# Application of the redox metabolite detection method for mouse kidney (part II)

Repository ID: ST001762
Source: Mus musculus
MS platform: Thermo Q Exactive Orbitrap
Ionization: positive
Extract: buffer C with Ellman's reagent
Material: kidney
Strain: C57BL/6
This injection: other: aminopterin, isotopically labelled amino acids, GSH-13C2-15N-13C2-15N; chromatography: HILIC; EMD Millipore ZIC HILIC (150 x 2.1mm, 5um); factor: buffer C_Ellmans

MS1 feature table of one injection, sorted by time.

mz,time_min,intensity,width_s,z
567.070,8.17,8.6e4,12,-
298.140,8.17,6.7e4,9,-
203.139,8.19,5.5e5,16,-
245.113,8.19,2.9e5,16,-
410.136,8.19,1.4e5,15,-
217.082,8.19,1.2e5,16,-
364.198,8.19,1.1e5,16,-
132.077,8.19,1.1e5,13,-
139.112,8.19,1.0e5,34,-
521.014,8.19,9.7e4,13,-
72.081,8.19,7.4e4,12,-
334.186,8.22,6.0e5,15,-
318.166,8.22,3.1e5,19,-
204.098,8.22,3.0e5,19,-
284.124,8.22,2.9e5,15,-
260.124,8.22,2.7e5,19,-
276.155,8.22,2.0e5,13,-
339.264,8.22,1.8e5,43,-
127.050,8.22,1.7e5,18,-
214.180,8.22,1.3e5,42,-
353.121,8.22,1.1e5,43,-
293.098,8.22,1.0e5,19,-
139.050,8.22,8.5e4,36,-
178.123,8.22,7.7e4,33,-
410.167,8.22,6.8e4,10,-
428.037,8.22,5.7e4,12,-
596.077,8.24,7.4e5,13,-
227.114,8.24,6.8e5,18,1
350.138,8.24,6.0e5,13,1
576.100,8.24,2.6e5,15,-
386.167,8.24,2.5e5,13,-
360.362,8.24,1.3e5,42,-
553.262,8.24,1.3e5,16,-
381.117,8.24,1.0e5,13,-
375.187,8.24,9.7e4,13,-
275.123,8.27,5.2e5,15,-
168.077,8.27,1.1e5,18,-
341.145,8.27,9.2e4,10,-
221.111,8.27,7.8e4,30,-
782.569,8.27,7.4e4,16,-
356.181,8.27,6.8e4,13,-
115.964,8.27,6.5e4,30,-
291.064,8.27,6.0e4,13,-
147.076,8.29,1.0e5,24,-
554.013,8.29,8.5e4,9,-
343.107,8.32,4.6e5,15,1
314.207,8.32,3.6e5,34,-
246.181,8.32,3.6e5,16,-
159.076,8.32,2.2e5,21,-
666.133,8.32,1.8e5,13,-
597.080,8.32,1.6e5,12,-
327.166,8.32,1.6e5,13,-
347.181,8.32,1.2e5,12,-
375.224,8.32,9.8e4,10,-
320.181,8.32,9.3e4,13,-
575.995,8.32,8.4e4,7,-
330.166,8.32,7.7e4,12,-
813.683,8.32,7.3e4,12,-
294.227,8.32,7.1e4,28,-
300.165,8.32,6.5e4,13,-
297.106,8.32,6.2e4,7,-
396.120,8.34,5.6e5,10,1
361.172,8.34,4.7e5,15,1
237.108,8.34,3.4e5,75,-
230.027,8.34,2.8e5,40,-
100.076,8.34,2.7e5,19,-
234.108,8.34,2.7e5,31,-
384.150,8.34,2.4e5,16,-
305.134,8.34,2.2e5,15,-
214.091,8.34,2.2e5,49,-
228.054,8.34,2.1e5,42,-
277.089,8.34,1.8e5,16,-
270.119,8.34,1.8e5,21,-
274.140,8.34,1.6e5,37,-
406.037,8.34,1.6e5,19,-
250.051,8.34,1.4e5,30,-
449.039,8.34,1.3e5,12,-
183.086,8.34,1.2e5,16,-
618.059,8.34,1.2e5,10,-
87.044,8.34,1.2e5,21,-
332.075,8.34,1.2e5,13,-
760.585,8.34,1.1e5,28,-
327.116,8.34,1.0e5,12,-
194.054,8.34,1.0e5,21,-
517.430,8.34,9.2e4,28,-
188.092,8.34,9.1e4,13,-
412.094,8.34,9.1e4,7,-
422.106,8.34,8.6e4,18,-
429.208,8.34,7.9e4,13,-
257.113,8.34,6.8e4,12,-
308.045,8.34,6.8e4,9,-
163.071,8.34,6.6e4,21,-
372.066,8.34,6.5e4,19,-
192.087,8.37,2.7e5,18,-
261.181,8.37,1.8e5,18,-
251.988,8.37,9.8e4,15,-
252.054,8.37,9.7e4,24,-
328.090,8.37,8.8e4,7,-
348.176,8.37,7.0e4,16,-
210.097,8.37,5.8e4,9,-
309.042,8.39,2.5e5,15,-
117.066,8.39,8.0e4,25,-
236.014,8.42,8.0e5,13,1
243.145,8.42,3.9e5,15,-
322.107,8.42,3.6e5,16,-
176.092,8.42,2.6e5,13,-
312.116,8.42,2.3e5,15,-
256.090,8.42,9.9e4,16,-
226.180,8.42,8.4e4,33,-
229.129,8.42,6.4e4,15,-
406.132,8.44,5.7e5,24,1
389.239,8.44,4.9e5,16,1
290.134,8.44,4.6e5,15,-
90.055,8.44,4.0e5,16,-
233.063,8.44,3.3e5,19,-
400.133,8.44,2.9e5,15,1
302.098,8.44,2.7e5,21,-
313.151,8.44,2.6e5,13,-
314.084,8.44,1.1e5,18,-
130.086,8.44,1.0e5,39,-
263.160,8.44,8.9e4,19,-
398.988,8.44,7.3e4,10,-
218.102,8.44,7.1e4,15,-
288.155,8.44,6.6e4,16,-
252.997,8.44,6.1e4,16,-
238.092,8.46,1.0e5,37,-
448.364,8.46,6.6e4,13,-
378.151,8.49,2.1e5,15,-
275.135,8.49,1.9e5,22,-
319.125,8.49,1.7e5,16,-
395.016,8.49,1.1e5,21,-
265.085,8.49,6.9e4,13,-
411.222,8.49,6.1e4,7,-
390.060,8.51,3.9e5,21,-
361.208,8.51,3.8e5,15,1
263.111,8.51,2.2e5,12,-
308.122,8.51,1.9e5,15,-
242.126,8.51,1.3e5,15,-
230.113,8.51,1.3e5,21,-
274.092,8.51,1.2e5,22,-
212.103,8.51,1.1e5,19,-
416.998,8.51,1.0e5,18,-
143.003,8.51,8.2e4,15,-
246.097,8.51,7.1e4,10,-
263.074,8.54,7.0e5,18,1
202.069,8.54,2.1e5,16,-
342.166,8.54,9.1e4,21,-
201.937,8.54,8.5e4,12,-
383.191,8.54,7.8e4,12,-
177.148,8.54,6.3e4,21,-
299.135,8.56,3.9e5,18,1
454.192,8.56,2.3e5,16,1
248.017,8.56,6.9e4,22,-
185.963,8.59,5.4e5,19,-
234.077,8.59,4.8e5,30,-
244.129,8.59,3.2e5,19,-
370.172,8.59,2.8e5,16,-
227.100,8.59,2.2e5,13,-
277.103,8.59,1.9e5,22,-
177.069,8.59,1.4e5,18,-
128.954,8.59,9.6e4,18,-
125.984,8.59,9.5e4,18,-
279.047,8.59,6.5e4,12,-
115.075,8.59,6.5e4,34,-
123.989,8.61,8.3e5,22,-
143.995,8.61,2.8e5,22,-
148.043,8.61,1.2e5,15,-
289.176,8.61,1.0e5,15,-
297.142,8.61,9.0e4,10,-
234.134,8.61,8.4e4,13,-
173.092,8.61,6.9e4,16,-
247.140,8.64,6.4e5,16,1
187.108,8.64,4.5e5,15,-
349.100,8.64,4.5e5,19,-
275.160,8.64,3.7e5,16,-
310.113,8.64,3.3e5,16,-
332.095,8.64,2.1e5,15,-
187.069,8.64,2.0e5,15,-
185.590,8.64,1.8e5,15,-
538.175,8.64,1.5e5,15,-
320.170,8.64,1.5e5,15,-
239.114,8.64,1.3e5,15,-
233.149,8.64,1.2e5,10,-
144.066,8.64,9.2e4,28,-
260.160,8.64,8.6e4,12,-
304.175,8.64,7.6e4,39,-
298.097,8.64,6.5e4,15,-
142.999,8.64,5.9e4,10,-
383.116,8.66,2.8e5,15,-
213.084,8.66,2.0e5,13,-
327.166,8.66,1.9e5,12,-
174.076,8.66,1.2e5,13,-
940.355,8.66,1.0e5,7,-
233.077,8.66,1.0e5,18,-
151.112,8.66,9.8e4,37,-
392.288,8.66,8.9e4,22,-
489.398,8.66,7.9e4,19,-
206.102,8.66,7.8e4,33,-
939.780,8.69,3.2e5,13,-
178.071,8.69,2.6e5,24,-
822.184,8.69,2.3e5,7,2
495.076,8.69,9.9e4,9,-
201.087,8.69,8.6e4,15,-
217.068,8.71,7.4e5,15,-
178.059,8.71,7.3e5,13,-
125.076,8.71,7.1e5,15,-
74.060,8.71,6.9e5,16,-
307.026,8.71,6.2e5,18,-
332.164,8.71,4.6e5,12,-
303.155,8.71,4.3e5,12,-
180.087,8.71,4.1e5,35,-
148.060,8.71,3.9e5,50,-
252.144,8.71,3.0e5,15,-
302.071,8.71,2.9e5,18,-
194.085,8.71,2.8e5,46,-
391.102,8.71,2.4e5,12,-
658.151,8.71,2.1e5,12,-
306.030,8.71,1.9e5,16,-
246.181,8.71,1.6e5,10,-
235.169,8.71,1.5e5,44,-
219.047,8.71,1.5e5,13,-
230.006,8.71,1.4e5,28,-
323.000,8.71,1.4e5,13,-
186.160,8.71,1.1e5,36,-
295.113,8.71,1.0e5,16,-
403.233,8.71,1.0e5,37,-
213.048,8.71,9.7e4,19,-
301.074,8.71,7.1e4,13,-
226.097,8.71,6.9e4,33,-
157.074,8.74,7.2e5,12,-
333.569,8.74,6.9e5,15,-
213.098,8.74,6.6e5,15,-
320.145,8.74,5.1e5,13,-
354.202,8.74,4.1e5,12,-
335.082,8.74,3.8e5,15,-
146.980,8.74,3.5e5,39,-
176.092,8.74,2.7e5,10,-
371.042,8.74,2.4e5,9,-
689.117,8.74,2.4e5,9,-
123.040,8.74,2.3e5,46,-
294.109,8.74,2.2e5,13,-
191.066,8.74,2.1e5,16,-
342.127,8.74,2.1e5,9,-
146.165,8.74,2.1e5,25,-
272.124,8.74,1.9e5,18,-
889.151,8.74,1.9e5,9,-
193.082,8.74,1.8e5,15,-
220.101,8.74,1.8e5,18,-
731.612,8.74,1.7e5,9,-
326.132,8.74,1.5e5,7,-
277.139,8.74,1.1e5,12,-
84.044,8.74,8.6e4,13,-
236.998,8.74,8.5e4,21,-
198.097,8.76,7.2e5,28,-
388.173,8.76,5.6e5,12,-
572.233,8.76,4.7e5,7,-
209.077,8.76,3.4e5,50,-
710.096,8.76,3.3e5,6,-
118.079,8.76,3.2e5,13,-
658.250,8.76,3.1e5,7,-
822.937,8.76,2.8e5,12,-
335.093,8.76,1.9e5,10,-
221.085,8.76,1.8e5,7,-
82.052,8.76,1.7e5,9,-
425.240,8.76,1.3e5,10,-
110.290,8.76,9.9e4,9,-
253.023,8.79,5.4e5,10,-
164.085,8.79,1.9e5,10,-
74.013,8.79,1.5e5,10,-
939.497,8.79,1.1e5,18,-
124.999,8.81,7.2e5,4,-
730.943,8.81,4.6e5,9,3
252.078,8.81,4.1e5,13,-
113.107,8.81,2.6e5,12,-
369.061,8.84,2.7e5,7,-
106.086,8.84,2.2e5,15,-
74.014,8.84,1.9e5,10,-
731.051,8.86,4.8e5,9,-
102.128,8.86,2.7e5,36,-
86.095,8.86,2.6e5,6,-
822.560,8.88,7.2e5,15,-
115.050,8.88,7.0e5,19,-
822.810,8.88,5.9e5,13,-
361.165,8.88,4.7e5,12,-
152.128,8.88,2.7e5,56,-
283.109,8.91,7.4e5,13,-
443.131,8.91,7.2e5,23,-
72.056,8.91,7.0e5,19,-
446.160,8.91,6.8e5,9,-
186.106,8.91,4.9e5,13,-
350.181,8.93,5.5e5,16,-
132.062,8.96,5.0e5,16,-
163.133,8.96,4.0e5,68,-
87.055,8.98,4.9e5,16,-
139.123,8.98,3.9e5,19,-
479.140,9.01,6.8e5,6,-
87.079,9.01,4.3e5,19,-
97.027,9.01,3.4e5,16,-
166.063,9.03,5.7e5,22,-
134.083,9.03,4.9e5,16,-
257.545,9.03,3.7e5,12,-
126.016,9.05,7.7e5,7,-
71.072,9.05,5.2e5,16,-
102.128,9.05,4.2e5,13,-
91.769,9.05,3.0e5,26,-
186.106,9.13,5.0e5,9,-
552.083,9.15,4.3e5,12,-
302.134,9.15,4.2e5,10,-
449.051,9.15,3.3e5,15,-
751.095,9.17,7.8e5,10,-
273.018,9.17,5.8e5,13,-
97.028,9.17,5.4e5,13,-
876.109,9.17,4.2e5,7,-
391.018,9.17,3.6e5,7,-
281.061,9.17,3.4e5,13,-
163.075,9.17,3.0e5,10,-
85.028,9.17,1.9e5,10,-
707.605,9.20,7.0e5,10,-
199.021,9.20,5.9e5,9,-
95.013,9.20,5.4e5,20,-
148.082,9.20,4.0e5,15,-
189.087,9.20,2.2e5,19,-
645.099,9.22,6.8e5,9,-
130.044,9.22,6.6e5,9,-
832.621,9.22,3.4e5,9,-
520.585,9.22,3.3e5,9,-
204.044,9.22,3.3e5,32,-
125.984,9.22,3.2e5,10,-
307.150,9.22,2.5e5,19,-
645.599,9.22,2.2e5,10,-
127.019,9.25,7.6e5,23,-
582.591,9.25,7.4e5,9,-
335.082,9.25,7.1e5,41,-
822.558,9.25,5.1e5,13,-
770.113,9.25,4.9e5,6,-
775.073,9.25,3.6e5,12,-
395.069,9.25,3.6e5,9,-
336.119,9.25,2.8e5,13,-
124.087,9.25,2.3e5,41,-
656.089,9.27,3.1e5,10,-
822.935,9.27,2.2e5,12,-
488.395,9.27,1.6e5,226,-
914.146,9.29,8.0e5,12,1
73.902,9.29,3.7e5,13,-
428.036,9.29,3.4e5,15,-
531.074,9.29,2.1e5,10,-
800.622,9.29,1.5e5,10,-
131.047,9.32,3.7e5,15,-
524.058,9.32,3.3e5,13,-
851.637,9.32,2.4e5,10,-
210.089,9.32,1.5e5,7,-
85.052,9.32,1.1e5,9,-
159.117,9.34,6.2e5,454,-
335.091,9.34,2.8e5,34,-
319.150,9.34,2.3e5,9,-
116.034,9.34,2.2e5,15,-
130.088,9.34,1.7e5,23,-
737.613,9.34,1.6e5,7,-
183.078,9.34,1.4e5,13,-
89.060,9.34,9.0e4,41,-
768.090,9.34,8.1e4,9,-
277.139,9.37,6.0e5,15,-
811.114,9.37,4.5e5,9,1
190.071,9.37,3.8e5,16,-
124.059,9.37,3.7e5,16,-
460.194,9.37,3.0e5,15,-
800.121,9.37,2.6e5,7,-
177.123,9.37,2.4e5,9,-
301.114,9.37,2.1e5,12,-
263.087,9.37,2.1e5,15,-
225.123,9.37,1.9e5,16,-
87.055,9.37,1.8e5,16,-
724.082,9.37,1.3e5,7,-
273.144,9.37,1.1e5,13,-
174.040,9.39,7.5e5,28,-
169.058,9.39,6.9e5,19,-
190.107,9.39,5.1e5,177,-
291.155,9.39,4.8e5,13,-
173.092,9.39,4.0e5,13,-
232.118,9.39,3.8e5,69,-
267.097,9.39,3.6e5,12,-
822.309,9.39,3.5e5,7,-
134.064,9.39,1.9e5,9,-
320.053,9.39,1.7e5,10,-
610.184,9.39,1.6e5,19,-
330.008,9.39,1.5e5,22,-
731.610,9.39,1.3e5,22,-
278.124,9.39,1.2e5,16,-
748.604,9.39,1.2e5,7,-
197.154,9.39,5.8e4,10,-
276.155,9.42,2.8e5,15,-
172.116,9.42,1.4e5,19,-
686.099,9.44,6.6e5,13,1
186.087,9.44,5.2e5,16,-
146.980,9.44,4.6e5,166,-
221.113,9.44,2.6e5,12,-
313.114,9.44,1.9e5,10,-
242.113,9.44,1.5e5,19,-
219.047,9.44,9.4e4,6,-
359.061,9.44,9.0e4,10,-
